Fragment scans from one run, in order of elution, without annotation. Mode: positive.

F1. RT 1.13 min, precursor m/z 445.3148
<peaks>
413.2858/100%
395.2756/48%
353.2546/24%
414.2885/21%
396.2782/18%
445.3091/15%
354.2590/5%
255.1775/5%
223.1609/4%
415.2913/4%
397.2798/3%
427.3003/3%
297.1343/3%
142.1086/2%
241.1714/2%
181.1434/2%
156.1131/2%
</peaks>

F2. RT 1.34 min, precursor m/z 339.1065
<peaks>
261.0771/100%
297.1333/63%
321.0969/19%
339.1099/19%
262.0823/14%
269.0739/13%
298.1369/9%
294.9191/9%
237.0424/8%
277.0846/8%
263.0646/8%
185.0127/8%
245.0520/7%
148.9997/7%
293.0798/7%
251.0616/6%
253.0829/6%
247.0683/6%
233.0557/5%
299.1339/5%
265.0773/5%
239.0648/4%
</peaks>

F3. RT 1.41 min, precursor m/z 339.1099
<peaks>
261.0757/100%
297.1332/29%
321.0937/22%
262.0790/18%
269.0742/12%
251.0619/11%
233.0545/9%
148.9987/8%
322.0947/5%
167.0085/5%
298.1353/5%
293.0705/5%
215.0430/5%
237.0426/4%
279.0917/4%
263.0692/4%
311.0802/4%
185.0216/3%
277.0730/3%
252.0667/3%
247.0656/3%
257.0799/3%
</peaks>

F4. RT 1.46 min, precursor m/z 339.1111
<peaks>
261.0773/100%
321.0965/23%
297.1341/16%
262.0811/15%
339.1077/14%
269.0752/8%
251.0609/8%
281.0749/6%
263.0694/6%
275.0637/5%
293.0737/4%
233.0546/4%
237.0474/4%
279.0886/4%
247.0662/4%
185.0199/3%
277.0817/3%
322.0980/3%
311.0823/3%
245.0564/3%
215.0423/3%
249.0689/3%
</peaks>

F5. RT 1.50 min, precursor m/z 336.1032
<peaks>
261.0736/100%
269.0703/49%
251.0612/37%
297.1306/35%
321.0930/29%
233.0499/27%
148.9967/23%
293.0693/21%
311.0795/20%
263.0650/19%
281.0711/15%
249.0611/13%
258.0693/13%
294.9197/12%
257.0732/12%
185.0178/12%
240.0600/11%
312.9279/11%
228.0729/11%
258.9021/11%
221.0830/10%
215.0360/10%
</peaks>

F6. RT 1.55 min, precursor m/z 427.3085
<peaks>
409.2918/100%
367.2696/31%
410.2943/30%
257.1994/7%
212.1793/6%
368.2739/6%
269.1891/6%
237.1750/5%
411.2940/5%
195.1554/4%
281.0766/3%
141.1234/3%
251.0662/3%
144.1214/3%
167.1624/3%
156.1139/3%
240.1752/2%
255.1910/2%
387.2950/2%
139.0947/2%
254.2043/2%
</peaks>

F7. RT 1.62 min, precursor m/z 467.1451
<peaks>
281.0976/100%
263.0658/48%
293.0703/34%
311.0826/20%
299.0833/20%
318.0897/18%
282.1022/18%
275.0629/17%
269.0729/14%
309.0792/14%
327.0918/14%
251.0610/13%
245.0674/13%
300.0787/12%
397.0929/11%
235.0684/10%
233.0577/10%
325.0617/10%
279.0554/9%
215.0450/8%
265.0819/8%
223.0715/8%
</peaks>

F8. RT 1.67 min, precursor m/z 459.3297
<peaks>
427.3021/100%
409.2918/72%
428.3025/29%
367.2702/20%
410.2939/15%
459.3260/14%
368.2709/6%
212.1801/5%
237.1757/5%
269.1903/4%
429.3056/4%
195.1557/3%
255.1870/3%
167.1628/2%
254.2024/2%
156.1174/2%
142.1076/2%
</peaks>

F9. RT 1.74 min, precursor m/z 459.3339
<peaks>
427.3057/100%
409.2952/54%
428.3066/24%
367.2728/14%
410.2954/12%
459.3301/12%
237.1763/4%
212.1820/4%
269.1917/3%
429.3062/3%
368.2752/3%
195.1555/3%
255.1879/3%
441.3175/2%
</peaks>

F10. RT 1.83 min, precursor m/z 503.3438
<peaks>
487.3043/100%
248.1318/23%
445.2845/17%
220.1392/15%
136.0843/13%
485.3334/13%
488.3109/12%
414.2608/6%
140.1193/5%
211.1538/5%
467.3263/5%
223.1585/5%
176.1338/4%
281.1064/4%
243.1905/4%
181.1415/4%
235.1502/4%
503.3467/4%
249.1322/4%
347.1971/4%
486.3383/4%
</peaks>

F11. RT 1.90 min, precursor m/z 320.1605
<peaks>
257.0840/100%
239.0754/98%
320.1590/27%
211.0804/22%
229.0905/20%
258.0855/16%
193.0705/14%
221.0669/13%
185.0698/12%
241.0917/11%
275.0945/11%
165.0438/10%
202.0788/9%
195.0841/8%
204.0972/8%
223.0816/8%
240.0694/8%
271.1055/8%
213.0941/7%
220.1015/7%
182.0540/6%
184.0743/6%
</peaks>

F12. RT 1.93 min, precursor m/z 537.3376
<peaks>
505.3139/100%
487.3015/51%
506.3155/26%
248.1318/24%
537.3386/20%
220.1391/17%
136.0848/16%
488.3049/15%
445.2797/11%
223.1609/5%
347.1961/5%
198.1659/4%
181.1396/4%
507.3184/4%
235.1468/4%
241.1708/4%
240.1867/3%
446.2837/3%
142.1061/3%
221.1413/3%
249.1334/3%
489.3055/2%
</peaks>

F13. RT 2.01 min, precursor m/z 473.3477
<peaks>
441.3207/100%
423.3095/52%
442.3229/29%
381.2881/18%
473.3456/16%
424.3113/15%
237.1770/7%
195.1559/5%
212.1825/5%
283.2077/4%
382.2899/4%
443.3283/4%
255.1889/3%
425.3136/3%
254.2024/3%
167.1601/2%
</peaks>

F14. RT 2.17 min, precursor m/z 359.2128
<peaks>
281.1676/100%
239.1227/29%
229.1380/27%
187.0937/19%
253.1736/18%
282.1717/18%
341.1959/14%
230.1419/9%
240.1286/6%
242.1356/6%
185.0806/5%
254.1783/4%
172.1189/4%
238.1171/4%
231.1517/4%
186.0874/4%
158.0926/4%
342.1980/3%
201.1452/3%
233.1465/3%
210.1158/3%
188.0918/3%
</peaks>

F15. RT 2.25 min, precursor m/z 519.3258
<peaks>
501.3177/100%
519.3270/61%
502.3167/40%
459.2949/14%
220.1404/8%
503.3266/8%
212.1790/7%
136.0852/6%
248.1329/6%
361.2141/6%
460.2959/4%
195.1556/4%
255.1848/3%
167.1672/3%
</peaks>

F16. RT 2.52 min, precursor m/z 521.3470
<peaks>
489.3164/100%
471.3061/52%
490.3187/29%
521.3406/24%
429.2805/20%
472.3082/18%
232.1395/16%
486.2601/11%
204.1446/11%
503.3355/8%
518.2720/7%
491.3233/5%
519.2812/5%
487.2616/5%
241.1669/4%
223.1648/4%
421.2382/4%
488.2651/4%
430.2831/4%
473.3044/3%
500.2781/3%
240.1803/3%
</peaks>

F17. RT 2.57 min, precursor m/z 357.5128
<peaks>
281.1674/100%
239.1241/43%
187.0945/27%
242.1348/26%
253.1737/21%
229.1408/19%
282.1723/18%
172.1181/14%
174.1378/13%
290.9019/11%
182.1047/9%
308.9141/7%
230.1432/7%
313.1945/6%
254.8819/6%
212.9281/6%
169.0918/5%
236.8730/5%
341.1973/5%
230.9346/5%
158.0911/4%
</peaks>

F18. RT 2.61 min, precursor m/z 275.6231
<peaks>
234.9556/100%
198.9346/35%
216.9454/29%
252.9650/23%
235.9539/11%
208.9294/9%
180.9227/9%
199.9324/5%
200.9331/5%
236.9544/5%
</peaks>

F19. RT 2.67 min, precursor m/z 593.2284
<peaks>
449.1312/100%
</peaks>

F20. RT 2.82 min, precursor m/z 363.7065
<peaks>
332.7049/100%
323.7008/55%
285.1181/52%
363.7013/43%
311.6986/42%
301.6883/35%
233.0865/33%
267.1066/30%
324.2028/30%
354.7004/29%
269.1205/28%
251.1110/26%
324.6922/26%
315.1236/25%
215.0759/22%
152.0434/22%
172.0717/21%
188.0690/21%
287.1331/20%
314.1406/20%
333.2025/20%
297.1147/19%
</peaks>

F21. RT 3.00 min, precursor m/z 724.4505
<peaks>
724.4474/100%
436.2758/30%
437.2771/7%
662.4377/5%
706.4505/5%
680.4240/4%
392.2450/4%
663.4420/3%
665.4196/2%
664.4373/2%
624.3906/2%
</peaks>

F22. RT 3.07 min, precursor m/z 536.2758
<peaks>
518.2577/100%
519.2618/34%
534.2499/15%
341.1839/7%
520.2653/5%
515.2512/4%
500.2496/4%
502.2350/3%
515.7479/2%
270.1135/2%
</peaks>

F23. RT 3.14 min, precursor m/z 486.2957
<peaks>
486.2903/100%
428.8528/14%
446.8632/11%
368.8866/7%
392.8301/7%
341.1885/5%
410.8411/5%
314.8552/4%
332.8623/4%
374.8199/4%
270.1083/3%
464.8707/3%
468.2819/3%
386.8891/2%
481.2192/2%
484.2720/2%
350.8805/2%
429.8602/2%
</peaks>

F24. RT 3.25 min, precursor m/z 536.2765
<peaks>
518.2570/100%
519.2605/28%
341.1841/5%
500.2517/4%
515.2548/4%
520.2617/4%
512.1493/3%
534.2305/2%
</peaks>

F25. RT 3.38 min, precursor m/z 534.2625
<peaks>
518.2590/100%
532.2814/35%
519.2648/24%
392.1852/13%
531.2998/11%
515.2565/10%
341.1830/9%
286.1003/8%
264.0896/7%
516.2609/7%
419.2455/7%
504.2379/7%
246.0758/6%
515.7598/6%
522.3110/6%
505.2596/6%
517.2655/6%
371.2014/6%
516.7622/6%
272.1256/6%
218.0840/5%
248.0586/5%
</peaks>

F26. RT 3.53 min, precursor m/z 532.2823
<peaks>
257.1909/100%
476.2467/83%
518.2600/72%
275.2020/61%
494.1451/61%
512.1517/53%
506.8138/37%
466.1508/36%
515.2513/33%
452.7900/31%
448.1435/29%
417.2740/28%
516.2718/25%
270.1141/24%
434.2390/23%
355.2008/22%
176.1359/19%
432.1730/19%
</peaks>

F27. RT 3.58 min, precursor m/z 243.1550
<peaks>
214.1166/100%
213.1086/65%
243.1550/46%
215.1194/14%
185.1138/13%
199.0929/5%
228.1316/4%
171.0991/3%
186.1194/3%
187.0953/3%
159.1005/3%
200.1001/2%
137.0800/2%
</peaks>

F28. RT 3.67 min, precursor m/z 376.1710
<peaks>
376.1676/100%
223.0445/29%
288.0800/17%
274.0663/8%
332.1137/7%
346.1204/6%
261.0584/6%
262.0638/6%
302.0927/5%
225.0393/5%
290.0787/4%
224.0478/4%
303.1036/4%
304.0914/4%
289.0847/4%
247.0434/3%
248.0477/3%
263.0670/3%
275.0742/3%
278.0649/3%
330.1245/3%
264.0664/3%
</peaks>

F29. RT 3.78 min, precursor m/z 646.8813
<peaks>
646.8725/100%
644.0045/10%
637.8683/9%
638.3693/7%
200.1461/7%
268.2047/5%
507.7920/5%
560.3499/5%
508.2963/4%
638.8664/3%
384.1031/2%
561.3554/2%
629.3671/2%
645.0159/2%
639.3724/2%
628.8604/2%
645.3187/2%
435.2327/2%
540.3279/2%
542.3327/2%
574.3431/1%
</peaks>

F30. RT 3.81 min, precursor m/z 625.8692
<peaks>
623.0313/100%
622.0267/89%
624.0355/23%
540.0051/16%
331.9513/10%
477.9889/9%
455.9851/7%
475.9885/7%
541.0037/7%
393.9749/7%
413.9771/6%
245.9386/5%
353.9528/5%
289.9453/5%
351.9578/4%
496.0000/4%
600.1622/3%
558.0216/3%
456.9976/3%
291.9349/3%
</peaks>

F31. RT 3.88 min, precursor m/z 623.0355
<peaks>
623.0367/100%
540.0068/92%
393.9716/40%
558.0153/36%
475.9921/34%
477.9890/31%
455.9886/25%
413.9769/24%
331.9568/22%
351.9643/18%
415.9771/15%
289.9493/13%
274.9386/12%
245.9406/12%
329.9594/11%
342.2314/10%
290.9296/10%
287.9518/10%
395.9645/10%
541.0090/9%
311.9549/9%
324.2171/9%
</peaks>

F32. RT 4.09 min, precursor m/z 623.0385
<peaks>
623.0306/100%
540.0031/79%
393.9699/39%
475.9933/34%
477.9881/29%
455.9867/26%
558.0122/25%
331.9549/22%
413.9804/21%
289.9498/15%
351.9601/14%
415.9720/14%
287.9459/12%
245.9412/11%
541.0092/11%
269.9427/10%
290.9347/10%
309.9525/10%
267.9447/9%
311.9518/9%
329.9590/9%
352.9482/9%
</peaks>

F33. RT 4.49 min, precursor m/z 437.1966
<peaks>
437.1917/100%
434.1948/14%
332.8619/6%
360.8750/5%
</peaks>

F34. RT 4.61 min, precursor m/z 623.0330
<peaks>
540.0046/100%
623.0332/93%
477.9884/35%
393.9754/30%
455.9864/29%
558.0172/27%
475.9943/26%
413.9773/25%
331.9568/22%
287.9525/20%
351.9616/20%
269.9435/17%
329.9639/16%
290.9313/15%
541.0092/15%
289.9442/13%
415.9731/12%
352.9444/12%
311.9518/10%
288.9374/9%
245.9412/9%
212.9219/8%
</peaks>

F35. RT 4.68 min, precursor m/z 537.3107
<peaks>
493.3180/100%
434.2486/52%
494.3236/31%
402.2199/16%
435.2475/14%
452.1727/10%
349.2265/10%
495.3169/10%
223.1042/10%
470.1795/9%
432.1542/7%
450.1535/6%
192.0315/5%
194.0420/5%
466.1487/4%
436.2444/4%
</peaks>

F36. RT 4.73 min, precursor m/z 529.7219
<peaks>
403.6897/100%
380.6877/95%
404.6889/84%
381.6863/74%
404.1907/54%
381.1880/51%
466.7026/39%
382.1890/36%
359.1811/36%
405.1894/34%
357.6857/33%
362.6983/31%
467.7057/31%
358.6823/23%
360.1800/23%
360.6775/22%
383.1821/22%
359.6815/20%
467.2041/18%
374.1785/18%
382.6858/17%
364.1965/15%
</peaks>

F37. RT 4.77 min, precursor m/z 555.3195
<peaks>
185.1048/100%
511.3292/93%
186.1105/40%
512.3324/31%
493.3190/21%
555.3188/16%
434.2472/12%
187.1041/12%
513.3325/8%
402.2224/7%
157.0730/7%
228.1007/6%
514.1676/5%
386.2108/5%
494.3122/5%
409.2230/5%
495.2425/5%
516.1838/5%
170.0843/4%
452.2436/4%
506.8163/4%
512.1648/4%
</peaks>

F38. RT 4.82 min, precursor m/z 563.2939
<peaks>
377.1677/100%
423.1546/41%
377.6669/39%
212.0877/33%
285.1060/28%
405.1411/26%
296.1436/24%
287.1355/24%
303.1162/22%
378.1688/20%
293.1111/17%
159.0038/16%
470.2289/15%
473.1803/15%
482.2655/13%
491.1780/13%
470.7287/12%
563.2917/12%
267.0910/12%
203.0799/10%
389.1995/9%
261.0345/8%
</peaks>

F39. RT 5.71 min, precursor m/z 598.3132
<peaks>
412.1883/100%
595.3807/57%
412.6886/46%
159.0044/44%
287.1382/38%
331.1573/37%
405.1429/28%
203.0817/27%
285.1042/27%
596.3856/27%
194.0783/23%
328.1302/22%
493.1956/22%
505.2489/21%
475.1867/21%
303.1139/20%
355.1452/20%
212.0879/18%
373.1561/17%
598.3167/15%
313.1354/15%
267.0952/14%
</peaks>

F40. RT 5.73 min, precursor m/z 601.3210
<peaks>
412.1896/100%
412.6912/59%
601.3239/56%
159.0053/47%
287.1377/45%
331.1584/41%
405.1425/31%
493.1940/27%
203.0802/25%
475.1891/22%
194.0771/20%
285.1038/19%
373.1545/18%
331.6626/18%
355.1448/18%
303.1142/17%
505.2520/17%
247.1082/16%
505.7521/15%
598.8151/15%
481.2462/14%
177.0135/14%
</peaks>

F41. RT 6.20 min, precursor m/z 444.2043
<peaks>
317.2041/100%
299.1944/38%
264.0566/23%
281.1820/22%
246.0443/19%
426.1874/16%
318.2060/15%
280.0856/11%
282.0632/11%
401.2199/9%
217.0800/8%
282.1855/7%
202.0521/7%
232.0698/7%
335.2122/7%
262.0769/7%
410.2021/6%
300.1968/6%
373.2247/6%
428.2003/5%
244.0629/5%
</peaks>

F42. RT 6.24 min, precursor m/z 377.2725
<peaks>
377.2671/100%
337.2051/75%
319.1973/33%
338.2104/20%
355.2159/14%
339.2125/7%
320.1983/6%
223.0525/6%
264.2409/5%
356.2220/4%
197.1246/4%
341.1992/4%
374.7640/4%
263.2404/3%
243.1469/3%
</peaks>

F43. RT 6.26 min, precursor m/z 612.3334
<peaks>
426.2020/100%
426.7042/39%
345.1749/29%
159.0037/28%
287.1360/28%
405.1416/26%
261.1193/23%
203.0806/18%
194.0770/17%
212.0861/16%
521.2245/15%
303.1117/15%
383.1744/14%
285.1023/14%
359.1743/14%
342.1485/14%
503.2119/14%
427.2049/13%
519.2629/13%
401.1819/13%
612.3295/13%
252.1162/12%
</peaks>

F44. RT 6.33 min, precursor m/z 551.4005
<peaks>
374.2615/100%
337.2088/47%
374.7625/40%
319.1986/22%
375.2625/12%
338.2126/11%
197.1283/6%
243.1502/5%
355.2191/5%
320.2007/4%
393.2335/4%
263.2427/4%
206.1325/3%
375.7632/2%
</peaks>

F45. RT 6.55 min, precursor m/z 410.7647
<peaks>
337.2046/100%
319.1979/51%
338.2056/25%
355.2161/12%
320.1950/10%
335.1879/9%
317.1810/9%
184.0776/6%
339.2068/4%
216.9848/4%
239.0982/4%
180.9626/4%
257.1158/4%
341.2038/3%
356.2277/3%
</peaks>

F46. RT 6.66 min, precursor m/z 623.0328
<peaks>
540.0059/100%
623.0309/82%
477.9891/32%
393.9717/30%
475.9916/26%
331.9559/25%
558.0186/25%
413.9777/21%
351.9612/19%
269.9424/19%
290.9320/16%
455.9886/16%
267.9446/15%
415.9724/14%
289.9474/14%
457.9817/12%
311.9525/10%
541.0161/10%
247.9381/9%
349.9634/9%
287.9502/9%
340.3611/9%
</peaks>

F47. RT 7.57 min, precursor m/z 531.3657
<peaks>
531.3634/100%
529.3945/13%
251.1304/5%
</peaks>

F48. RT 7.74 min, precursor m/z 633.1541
<peaks>
633.1448/100%
631.4376/2%
</peaks>

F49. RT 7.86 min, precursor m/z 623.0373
<peaks>
623.0322/100%
540.0020/72%
340.3581/55%
311.2957/50%
477.9836/46%
558.0145/35%
413.9750/28%
289.9431/26%
475.9893/25%
393.9679/23%
415.9675/19%
331.9502/18%
455.9850/17%
341.3648/14%
269.9381/13%
309.9494/13%
245.9394/13%
311.9478/12%
229.9234/12%
247.9363/12%
267.9435/12%
373.9685/12%
</peaks>

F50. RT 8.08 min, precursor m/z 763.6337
<peaks>
236.1541/100%
760.6049/83%
498.3756/81%
761.6063/44%
499.3802/30%
500.3901/21%
480.3689/19%
763.6247/19%
237.1591/11%
673.5267/6%
481.3654/5%
501.4002/5%
672.5267/4%
482.3763/4%
144.1130/3%
759.5956/3%
671.5073/2%
</peaks>

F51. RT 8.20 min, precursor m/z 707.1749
<peaks>
707.1671/100%
236.1537/7%
446.3456/7%
563.4973/5%
705.4683/3%
564.5031/3%
663.4368/2%
498.3788/2%
474.3897/2%
565.5122/2%
</peaks>

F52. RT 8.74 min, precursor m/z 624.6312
<peaks>
622.0323/100%
624.6293/61%
340.3578/41%
311.2944/30%
540.0057/15%
623.0413/14%
312.2991/14%
341.3622/11%
331.9540/7%
477.9894/6%
393.9757/6%
475.9864/5%
358.3712/5%
455.9879/5%
488.1633/5%
290.9258/4%
490.1734/4%
309.9492/4%
489.1733/4%
</peaks>

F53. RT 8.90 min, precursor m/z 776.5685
<peaks>
776.5652/100%
773.0207/5%
346.2701/3%
496.3287/3%
695.5219/2%
772.7683/2%
</peaks>

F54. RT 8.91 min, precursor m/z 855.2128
<peaks>
855.2067/100%
783.5850/11%
852.5989/8%
697.5258/6%
696.5217/5%
851.5862/5%
853.5921/4%
</peaks>

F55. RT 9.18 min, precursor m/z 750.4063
<peaks>
709.3785/100%
710.3813/52%
711.3774/51%
712.3805/15%
693.3499/11%
695.3469/6%
694.3517/5%
653.3158/2%
696.3522/2%
387.2086/2%
</peaks>

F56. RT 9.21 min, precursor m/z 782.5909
<peaks>
695.5228/100%
782.5877/95%
696.5255/59%
708.5558/21%
780.5323/20%
779.5666/17%
697.5301/16%
780.8440/11%
415.2800/11%
778.5803/10%
393.2955/10%
709.5564/8%
780.0137/7%
416.2811/7%
698.5349/5%
</peaks>

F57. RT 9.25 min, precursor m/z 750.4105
<peaks>
709.3821/100%
711.3807/48%
710.3846/42%
712.3822/11%
693.3470/7%
695.3475/4%
694.3495/3%
653.3160/2%
</peaks>

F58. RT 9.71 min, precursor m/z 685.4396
<peaks>
685.4328/100%
681.7295/1%
682.1357/1%
</peaks>

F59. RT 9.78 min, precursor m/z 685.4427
<peaks>
685.4329/100%
</peaks>

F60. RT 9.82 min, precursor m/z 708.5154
<peaks>
495.2677/100%
551.3262/76%
663.4509/72%
607.3881/67%
439.2029/46%
608.3910/38%
664.4534/30%
496.2669/28%
552.3314/27%
383.1439/21%
440.2054/13%
706.6345/11%
553.3367/7%
692.4664/6%
384.1483/6%
609.3957/6%
639.4903/6%
705.4589/5%
706.4792/5%
497.2742/5%
665.4636/4%
236.1467/4%
</peaks>

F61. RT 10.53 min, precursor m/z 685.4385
<peaks>
615.4953/100%
616.4985/47%
685.4377/20%
617.4979/12%
681.9616/8%
682.4625/6%
682.1996/5%
666.4498/4%
</peaks>

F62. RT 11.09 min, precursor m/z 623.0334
<peaks>
623.0317/100%
540.0041/85%
393.9723/43%
558.0158/32%
455.9872/32%
477.9907/32%
475.9919/27%
331.9583/20%
269.9424/19%
290.9319/17%
413.9763/17%
351.9610/15%
289.9451/13%
245.9394/13%
415.9750/12%
287.9476/12%
309.9541/11%
457.9814/11%
353.9572/10%
267.9462/9%
329.9635/9%
274.9356/8%
</peaks>

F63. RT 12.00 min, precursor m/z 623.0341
<peaks>
623.0353/100%
540.0069/73%
393.9707/31%
477.9910/27%
558.0175/25%
475.9958/24%
331.9585/24%
413.9781/21%
455.9889/21%
415.9722/15%
245.9424/13%
290.9317/13%
289.9472/13%
333.9509/12%
351.9623/11%
267.9449/11%
269.9430/10%
287.9478/10%
311.9546/8%
309.9577/8%
373.9702/8%
274.9344/7%
</peaks>

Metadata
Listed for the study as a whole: Streptomyces cattleya RLe1, Streptomyces mobaraensis RLe3, Streptomyces albospinus RLe7, Streptomyces lividans RLe9
MS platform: micrOTOF-Q II
Sample: medium: solid medium; time: 96 hours
Data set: Lychnophora ericoides Endophytes Coculture 02
MassIVE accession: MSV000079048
